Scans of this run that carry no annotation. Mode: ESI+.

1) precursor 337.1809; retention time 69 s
Mass	int
143.0681	19
189.0440	64
189.9873	6
205.0726	100
206.0850	15
221.0511	15
231.0541	19
249.0294	23
267.0559	78
268.0469	16

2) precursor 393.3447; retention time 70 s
Mass	int
199.1309	13
213.2173	10
267.1675	23
268.1254	100
269.1576	49
270.2094	8
309.2299	9
335.2968	15
375.3325	9
376.2531	15

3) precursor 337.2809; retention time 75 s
Mass	int
143.0832	28
189.0490	85
190.0504	11
205.0789	100
206.1179	11
221.0532	14
231.0072	29
249.0327	27
267.0437	91
267.9982	14

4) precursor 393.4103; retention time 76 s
Mass	int
199.1047	10
211.1263	9
251.1240	12
267.1176	18
268.1687	100
269.1390	39
291.1841	8
335.2695	11
375.2292	8
376.2116	13

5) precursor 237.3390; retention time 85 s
Mass	int
118.0428	16
165.0687	58
173.0993	34
177.0911	32
195.0314	100
202.0486	14
206.0827	59
207.0870	51
209.0168	12
219.0961	72

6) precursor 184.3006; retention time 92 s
Mass	int
124.1617	12
125.1430	3
128.0640	25
142.0912	100
165.1107	5
166.0369	8

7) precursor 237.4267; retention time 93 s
Mass	int
118.0453	29
165.0352	17
173.0257	16
195.0384	47
201.2244	26
206.0705	90
207.0336	33
218.0983	27
219.1091	100
220.1830	19

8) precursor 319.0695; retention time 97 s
Mass	int
201.1495	14
211.0633	64
234.0687	14
265.0206	9
283.1204	34
291.1211	9
299.1193	10
300.0140	14
301.0752	100
301.9998	16

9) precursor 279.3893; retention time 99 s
Mass	int
149.0682	42
165.9292	24
180.0377	100
181.0756	30
201.0032	43
202.0503	37
219.0575	36
232.9318	28
251.9684	23
261.1972	59

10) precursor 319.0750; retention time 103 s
Mass	int
201.1589	6
211.0730	29
212.0313	6
247.0386	7
259.9820	5
265.0759	11
283.0898	14
299.1355	6
301.0715	100
302.0452	14

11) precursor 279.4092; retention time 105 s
Mass	int
180.1237	79
204.9240	35
206.9906	29
217.1370	44
218.9897	100
230.0528	28
252.9593	36
260.0242	30
261.1085	37
277.7095	38

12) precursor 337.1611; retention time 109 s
Mass	int
143.0587	22
189.0307	62
190.0044	10
205.0790	100
206.0747	15
221.0481	18
231.0420	20
249.0538	28
267.0629	88
268.0364	13

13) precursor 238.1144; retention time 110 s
Mass	int
118.1010	11
135.1602	23
155.9905	11
178.0846	16
206.0181	100
210.0979	16
214.9281	16
218.2514	12
219.1436	51
221.1066	21

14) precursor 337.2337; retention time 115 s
Mass	int
143.0638	35
189.0281	66
190.0168	10
205.0763	100
206.0978	17
221.0867	17
231.0488	24
249.0695	36
267.0515	75
268.1035	14

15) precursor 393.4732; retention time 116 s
Mass	int
199.1332	7
241.0931	6
251.2295	8
267.1708	24
268.1486	100
269.1295	34
335.2099	21
336.1713	6
375.3271	11
376.2982	9

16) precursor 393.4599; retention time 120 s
Mass	int
199.1180	8
211.1006	8
267.1184	18
268.1265	100
269.1601	35
270.1469	7
297.1989	7
335.1172	12
375.2134	15
376.2709	11

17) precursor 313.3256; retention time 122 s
Mass	int
103.1156	68
165.1468	62
212.0426	100
239.2424	60
268.0776	52
284.0541	59
285.0248	64
294.8432	54
295.2532	99
296.3018	57

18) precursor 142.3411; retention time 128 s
Mass	int
124.0849	94
125.0838	100

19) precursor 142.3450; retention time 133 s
Mass	int
112.0842	46
113.1446	20
113.9662	100
124.1156	88
125.0731	24

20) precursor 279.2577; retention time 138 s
Mass	int
163.1965	40
180.1691	54
200.9625	36
205.0517	25
218.9986	100
234.8576	35
245.1217	74
261.0693	48
262.1126	33
267.9593	31

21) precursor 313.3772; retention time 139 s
Mass	int
111.0845	59
151.1470	93
185.1468	100
240.1022	93
253.9906	58
264.9094	87
294.0311	96
296.0569	70
296.8113	74
297.0894	77

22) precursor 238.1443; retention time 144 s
Mass	int
102.0531	9
118.0484	21
133.0869	19
179.0531	10
192.0318	11
206.0401	100
208.9907	10
213.9401	10
219.1971	53
220.7536	23

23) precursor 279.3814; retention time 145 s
Mass	int
162.0360	27
180.9984	25
200.9873	26
219.0267	100
244.2798	32
250.0957	33
259.9680	25
261.1460	30
262.0742	47
263.2032	30

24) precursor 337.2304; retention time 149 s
Mass	int
143.0577	23
189.0678	77
190.0589	11
205.0625	100
206.0503	21
221.0487	12
231.0771	26
249.0401	28
267.0703	80
268.0275	10

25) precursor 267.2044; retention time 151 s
Mass	int
143.0303	27
177.1571	9
189.0303	100
190.0405	11
205.0593	88
206.0419	7
239.8609	11
248.0478	9
249.0051	28
250.0587	10

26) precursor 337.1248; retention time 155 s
Mass	int
143.0285	30
189.0135	84
205.0875	100
206.0602	15
221.0932	14
222.0699	5
231.0744	30
249.0771	32
267.0470	75
268.0408	16

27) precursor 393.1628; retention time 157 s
Mass	int
149.0500	12
199.0558	7
201.1315	7
251.1842	11
265.2097	10
267.1264	23
268.1346	100
269.1687	32
283.1706	7
335.1596	10

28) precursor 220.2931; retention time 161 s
Mass	int
161.1231	54
162.1167	5
177.0530	5
178.1870	12
192.0847	6
202.1212	100
203.1389	9

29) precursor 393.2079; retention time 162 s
Mass	int
171.0904	8
211.1709	12
251.0658	14
267.1780	18
268.1550	100
269.1583	60
297.1833	8
335.2005	17
336.1667	10
376.3559	9

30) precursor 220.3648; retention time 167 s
Mass	int
109.0532	5
145.1253	4
159.0810	7
161.1033	54
163.2034	8
178.1174	4
189.9384	8
193.1360	4
202.0894	100
203.1750	10

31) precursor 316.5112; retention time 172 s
Mass	int
103.0134	45
123.1206	71
146.9149	48
255.9529	59
259.2252	42
286.9614	85
297.2036	100
297.8823	65
299.1062	86
301.0357	60

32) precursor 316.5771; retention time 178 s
Mass	int
102.0730	65
228.0119	44
276.9285	36
287.1228	67
296.8070	34
297.1081	66
298.1312	100
298.9540	48
300.9534	44
301.7288	43

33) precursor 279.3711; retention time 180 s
Mass	int
147.0724	77
167.0781	13
187.9451	20
201.0052	17
219.0124	100
245.0856	15
260.0500	24
261.1100	17
262.8698	14
263.9872	13

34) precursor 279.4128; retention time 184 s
Mass	int
121.1015	39
147.1017	42
163.0647	48
218.0850	45
218.9794	100
219.9974	85
245.0522	58
251.9449	47
261.0454	97
273.9596	50

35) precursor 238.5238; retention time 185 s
Mass	int
109.1447	16
117.9911	21
123.1457	12
137.0219	13
201.1663	16
202.8325	15
206.0728	100
219.1612	42
220.0815	36
221.0928	20

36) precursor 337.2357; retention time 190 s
Mass	int
143.0944	30
189.0154	78
190.0522	13
205.0715	100
206.0786	19
221.1051	10
231.0573	26
249.0458	31
267.0455	85
268.0383	13

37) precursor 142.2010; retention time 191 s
Mass	int
113.0526	15
114.0218	60
124.0827	16
125.0570	100

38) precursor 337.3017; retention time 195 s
Mass	int
143.0465	23
189.0481	62
205.0809	100
206.0731	9
221.0657	14
231.0309	21
249.0710	21
267.0493	61
268.0734	10
319.1221	6

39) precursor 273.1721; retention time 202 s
Mass	int
144.0460	48
160.0809	65
161.0222	16
195.0884	15
237.1312	15
240.9740	25
244.9388	20
254.1492	25
255.0346	100
256.0836	59

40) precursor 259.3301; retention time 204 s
Mass	int
155.9594	44
194.9869	68
214.0708	39
215.0783	35
230.9548	100
231.9004	56
235.7905	67
240.0550	32
240.9523	28
242.8064	36

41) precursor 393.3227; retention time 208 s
Mass	int
216.0451	27
267.1861	8
268.1461	35
269.1653	14
300.0721	100
301.0923	15
343.0721	11
361.0699	33
375.0913	45
376.0566	9

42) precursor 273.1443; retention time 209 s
Mass	int
143.0248	20
144.1028	100
160.0410	30
161.1012	36
227.0491	21
236.0872	26
253.1619	44
253.9858	46
255.0949	83
255.9942	47

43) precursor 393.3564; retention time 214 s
Mass	int
251.1485	14
263.1079	15
267.1435	24
268.1622	100
269.1685	55
300.0041	22
361.1286	14
374.0699	14
375.0388	20
376.2705	29

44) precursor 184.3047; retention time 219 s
Mass	int
123.0867	29
124.0892	5
128.0908	32
142.0742	100
143.0794	6
155.0818	95

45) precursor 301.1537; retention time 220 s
Mass	int
282.0734	15
283.0574	100
284.0633	13

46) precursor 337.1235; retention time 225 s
Mass	int
143.0406	26
189.0388	78
190.0805	6
205.0758	100
206.1180	13
231.0534	18
249.0433	37
267.0497	74
319.0512	7
320.1142	8

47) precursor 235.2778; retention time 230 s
Mass	int
105.0896	4
113.1260	95
114.1033	89
175.1106	25
176.0842	100
177.0578	4
193.1204	33
207.1505	4
216.0147	4
217.0765	33

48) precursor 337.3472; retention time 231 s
Mass	int
143.0810	31
189.0367	81
205.0565	100
206.1359	11
221.0716	12
231.0663	45
249.0281	29
267.0422	83
268.0334	8
320.1804	9

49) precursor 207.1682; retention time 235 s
Mass	int
104.0935	7
114.1002	21
119.0469	60
136.0562	72
178.0310	63
179.0407	8
189.0193	4
190.0528	100
190.9851	5
191.1935	5

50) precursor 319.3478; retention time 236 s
Mass	int
113.1141	9
119.0544	57
124.0949	13
142.0258	15
173.0223	11
184.0991	41
217.0484	100
232.9925	13
289.1055	16
301.1011	25

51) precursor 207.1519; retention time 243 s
Mass	int
119.0197	32
120.9914	30
146.0217	40
178.0944	69
179.1147	31
187.1864	43
187.9550	44
188.9296	48
189.0994	34
190.1354	100

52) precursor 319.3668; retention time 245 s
Mass	int
119.0971	36
183.9873	35
216.9836	63
282.2610	25
283.0867	90
291.0089	38
300.0557	34
301.1237	100
308.3013	29
308.8947	27

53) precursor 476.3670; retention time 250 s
Mass	int
362.0861	7
413.1981	6
415.1148	7
441.1620	9
446.1063	7
447.0705	6
457.0955	8
458.0614	13
459.1997	100
460.1341	19

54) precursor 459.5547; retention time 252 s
Mass	int
264.0705	25
398.9643	22
399.1416	24
414.8932	20
428.1079	33
429.1742	100
440.0792	61
441.0149	32
442.1410	37
443.0801	66

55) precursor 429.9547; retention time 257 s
Mass	int
310.0459	12
386.2953	15
387.2066	16
399.0896	14
400.1253	41
410.0878	17
411.1839	24
412.0348	17
413.0518	15
428.2685	100

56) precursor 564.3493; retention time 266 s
Mass	int
435.2977	18
500.0384	9
504.0931	13
532.0803	15
533.0199	9
534.0083	8
547.2396	100
548.2999	57
550.0919	23
551.0541	11

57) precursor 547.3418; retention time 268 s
Mass	int
327.0125	11
414.1650	12
484.1406	18
516.1604	10
521.1790	17
527.1382	11
527.9332	12
528.2149	28
529.0438	23
531.1116	100

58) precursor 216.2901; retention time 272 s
Mass	int
118.0881	9
128.0689	4
142.1265	6
156.1183	27
157.1895	4
166.1065	12
184.0798	100
198.0474	39

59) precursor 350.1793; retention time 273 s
Mass	int
229.1055	100
235.9688	16
272.0660	69
313.0544	17
317.1356	12
318.0567	35
322.1218	25
331.1193	56
332.1711	22
333.0916	31

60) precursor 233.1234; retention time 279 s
Mass	int
121.1127	30
129.0182	41
135.1335	36
170.1254	29
171.1618	100
173.0755	46
213.0671	63
214.1038	94
215.0994	50
218.1416	43

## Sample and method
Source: Fungi
Mass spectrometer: amaZon X
Preparation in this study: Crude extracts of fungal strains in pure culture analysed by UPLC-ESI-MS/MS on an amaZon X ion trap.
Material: crude extract of pure fungal culture
Setting: root endosphere isolate
Method: UPLC-ESI-MS/MS, amaZon X
Dataset: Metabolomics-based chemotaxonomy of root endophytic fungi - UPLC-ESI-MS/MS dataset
